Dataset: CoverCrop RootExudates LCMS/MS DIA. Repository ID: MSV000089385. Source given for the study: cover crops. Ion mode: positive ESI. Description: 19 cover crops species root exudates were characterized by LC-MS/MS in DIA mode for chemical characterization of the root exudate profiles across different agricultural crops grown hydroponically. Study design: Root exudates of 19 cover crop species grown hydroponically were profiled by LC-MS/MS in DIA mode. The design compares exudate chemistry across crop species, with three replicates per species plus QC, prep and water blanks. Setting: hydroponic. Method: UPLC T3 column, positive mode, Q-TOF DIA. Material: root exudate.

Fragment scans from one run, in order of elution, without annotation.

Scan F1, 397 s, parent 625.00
idx	m/z	intensità
1	81.034	140
2	82.065	230
3	91.054	195
4	93.070	128
5	105.070	139
6	109.065	209
7	114.092	228
8	119.086	188
9	125.060	138
10	131.085	136
11	135.080	139
12	137.096	263
13	149.096	175
14	164.144	385
15	217.108	172
16	221.121	164
17	236.144	706
18	237.147	158
19	246.185	252
20	252.175	501
21	254.190	383
22	256.206	153
23	258.222	295
24	263.128	246
25	265.108	141
26	266.191	590
27	268.206	385
28	270.221	456
29	272.237	551
30	280.205	177
31	282.222	405
32	284.237	257
33	328.264	999
34	329.267	231
35	376.211	132
36	461.141	197

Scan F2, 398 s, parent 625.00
idx	m/z	intensità
1	82.065	222
2	91.054	102
3	93.070	86
4	105.070	68
5	109.065	96
6	114.091	129
7	115.055	63
8	119.085	84
9	131.085	81
10	135.081	66
11	137.096	122
12	149.096	93
13	164.143	371
14	217.110	66
15	221.119	79
16	236.143	306
17	237.146	68
18	246.185	252
19	252.175	200
20	254.190	220
21	256.206	78
22	258.221	149
23	263.128	105
24	266.191	376
25	267.194	73
26	268.205	205
27	270.222	254
28	272.237	287
29	280.205	94
30	282.221	138
31	284.236	139
32	328.263	999
33	329.267	225
34	376.211	68
35	461.142	87
36	620.424	91

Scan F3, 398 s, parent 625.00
idx	m/z	intensità
1	82.066	224
2	91.054	66
3	93.070	64
4	105.070	46
5	109.065	48
6	114.092	91
7	115.055	44
8	119.086	58
9	121.101	47
10	128.062	45
11	131.085	57
12	137.096	59
13	140.144	56
14	149.096	65
15	164.143	365
16	236.144	167
17	246.185	250
18	247.188	42
19	252.175	109
20	254.190	180
21	256.205	62
22	258.222	104
23	263.128	55
24	265.109	46
25	266.191	301
26	267.193	58
27	268.204	159
28	270.221	180
29	272.237	190
30	280.203	84
31	282.220	82
32	284.236	110
33	328.263	999
34	329.267	224
35	461.141	55
36	620.423	120

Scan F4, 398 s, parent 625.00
idx	m/z	intensità
1	82.065	215
2	91.054	67
3	93.070	61
4	105.070	46
5	114.092	92
6	115.055	52
7	119.086	49
8	121.101	46
9	128.062	49
10	131.085	61
11	140.144	50
12	149.096	60
13	154.123	49
14	164.144	365
15	165.146	43
16	236.144	117
17	246.185	240
18	252.175	116
19	253.227	71
20	254.190	175
21	256.206	68
22	258.222	104
23	265.108	45
24	266.192	314
25	267.194	57
26	268.205	189
27	270.222	187
28	272.237	185
29	280.202	106
30	282.220	81
31	284.236	114
32	328.264	999
33	329.267	227
34	461.143	63
35	620.424	127
36	621.427	43

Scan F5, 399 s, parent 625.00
idx	m/z	intensità
1	82.065	212
2	91.054	84
3	93.070	70
4	105.070	72
5	114.091	128
6	115.054	93
7	119.086	72
8	121.101	56
9	128.062	84
10	131.084	72
11	149.096	82
12	154.123	84
13	157.100	86
14	164.143	361
15	236.143	125
16	238.159	59
17	246.185	245
18	252.175	177
19	253.227	378
20	254.190	236
21	254.230	56
22	256.205	91
23	258.221	152
24	265.108	80
25	266.191	408
26	267.194	77
27	268.205	312
28	270.221	251
29	272.237	245
30	280.199	180
31	282.219	104
32	284.236	186
33	328.263	999
34	329.267	223
35	461.141	102
36	620.423	148

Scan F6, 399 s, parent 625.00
idx	m/z	intensità
1	82.065	131
2	91.054	113
3	114.091	157
4	115.054	180
5	119.085	106
6	128.062	154
7	141.070	130
8	142.077	124
9	147.027	163
10	148.034	134
11	154.123	132
12	157.101	240
13	161.043	164
14	162.049	179
15	163.058	215
16	164.143	235
17	172.124	118
18	177.073	180
19	236.143	107
20	246.186	162
21	252.174	194
22	253.227	999
23	254.190	248
24	254.230	164
25	256.205	106
26	258.221	180
27	266.192	427
28	268.205	443
29	270.221	307
30	272.237	304
31	280.198	271
32	282.219	134
33	284.236	247
34	328.263	654
35	329.267	140
36	461.142	120

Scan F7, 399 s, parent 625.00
idx	m/z	intensità
1	91.054	91
2	105.070	89
3	114.091	119
4	115.054	203
5	119.086	99
6	128.062	164
7	129.069	91
8	141.070	166
9	142.077	173
10	147.026	246
11	148.034	205
12	154.122	107
13	157.101	331
14	161.042	257
15	162.049	270
16	163.057	330
17	172.124	181
18	175.059	142
19	176.065	151
20	177.073	263
21	245.098	98
22	252.175	129
23	253.227	999
24	254.189	167
25	254.230	160
26	256.206	84
27	258.221	136
28	266.192	284
29	268.205	335
30	270.221	235
31	272.237	245
32	280.197	205
33	282.220	99
34	284.236	190
35	328.263	231
36	417.347	97

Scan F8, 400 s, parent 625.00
idx	m/z	intensità
1	91.054	121
2	105.070	114
3	114.092	134
4	115.054	307
5	119.086	126
6	128.062	235
7	129.069	129
8	141.070	263
9	142.077	290
10	147.026	434
11	148.034	353
12	154.123	113
13	157.101	565
14	161.042	430
15	162.050	478
16	163.057	589
17	172.124	314
18	175.058	234
19	176.065	264
20	177.073	475
21	223.116	121
22	245.098	196
23	252.175	121
24	253.227	999
25	254.189	220
26	254.230	158
27	258.221	147
28	266.192	310
29	268.205	385
30	270.221	294
31	272.237	336
32	280.197	250
33	284.236	225
34	303.167	107
35	328.263	106
36	384.289	159

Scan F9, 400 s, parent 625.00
idx	m/z	intensità
1	91.054	175
2	105.070	189
3	114.092	181
4	115.054	468
5	119.086	185
6	128.062	342
7	129.069	214
8	141.070	420
9	142.077	434
10	147.026	691
11	148.034	581
12	157.101	887
13	158.104	147
14	161.042	739
15	162.049	782
16	163.057	999
17	172.124	499
18	175.058	362
19	176.065	433
20	177.073	771
21	223.116	198
22	224.163	214
23	245.097	314
24	253.228	940
25	254.190	414
26	258.221	192
27	266.192	429
28	268.206	536
29	270.221	428
30	272.237	567
31	280.197	357
32	284.237	311
33	303.167	205
34	382.199	188
35	384.290	244
36	557.220	328

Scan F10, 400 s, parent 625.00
idx	m/z	intensità
1	91.054	204
2	114.092	203
3	115.054	513
4	119.085	205
5	128.062	351
6	129.069	228
7	141.070	456
8	142.077	489
9	147.026	735
10	148.033	598
11	157.101	941
12	161.042	752
13	162.049	823
14	163.057	999
15	172.124	528
16	175.058	386
17	176.065	453
18	177.073	828
19	223.116	207
20	224.164	560
21	245.098	322
22	253.227	529
23	254.190	593
24	258.221	208
25	266.191	439
26	268.206	538
27	270.221	471
28	272.237	789
29	278.138	226
30	280.199	382
31	284.237	374
32	303.167	235
33	382.198	511
34	384.289	219
35	557.220	778
36	558.222	206

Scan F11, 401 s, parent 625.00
idx	m/z	intensità
1	105.070	177
2	114.091	165
3	115.054	375
4	119.085	170
5	128.062	253
6	129.069	157
7	141.070	286
8	142.077	336
9	147.026	488
10	148.034	414
11	157.101	665
12	161.042	493
13	162.050	563
14	163.057	715
15	172.124	371
16	175.058	259
17	176.065	318
18	177.073	548
19	224.164	679
20	245.097	221
21	253.227	171
22	254.190	465
23	258.221	180
24	266.191	333
25	268.206	396
26	270.221	362
27	272.237	727
28	278.138	317
29	280.201	270
30	282.221	259
31	284.237	292
32	360.217	257
33	382.198	725
34	447.292	210
35	557.220	999
36	558.222	252

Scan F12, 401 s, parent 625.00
idx	m/z	intensità
1	91.054	143
2	105.070	159
3	115.054	300
4	119.086	147
5	128.062	203
6	141.070	234
7	142.078	273
8	147.026	391
9	148.034	351
10	157.101	524
11	161.042	414
12	162.049	433
13	163.057	568
14	172.124	292
15	175.058	209
16	176.065	252
17	177.073	459
18	224.164	593
19	245.097	144
20	248.143	144
21	254.190	349
22	258.222	150
23	266.191	271
24	268.206	313
25	270.221	314
26	272.237	652
27	278.139	346
28	280.202	224
29	282.221	413
30	284.236	266
31	360.216	277
32	382.198	731
33	383.202	170
34	447.292	214
35	557.219	999
36	558.222	247
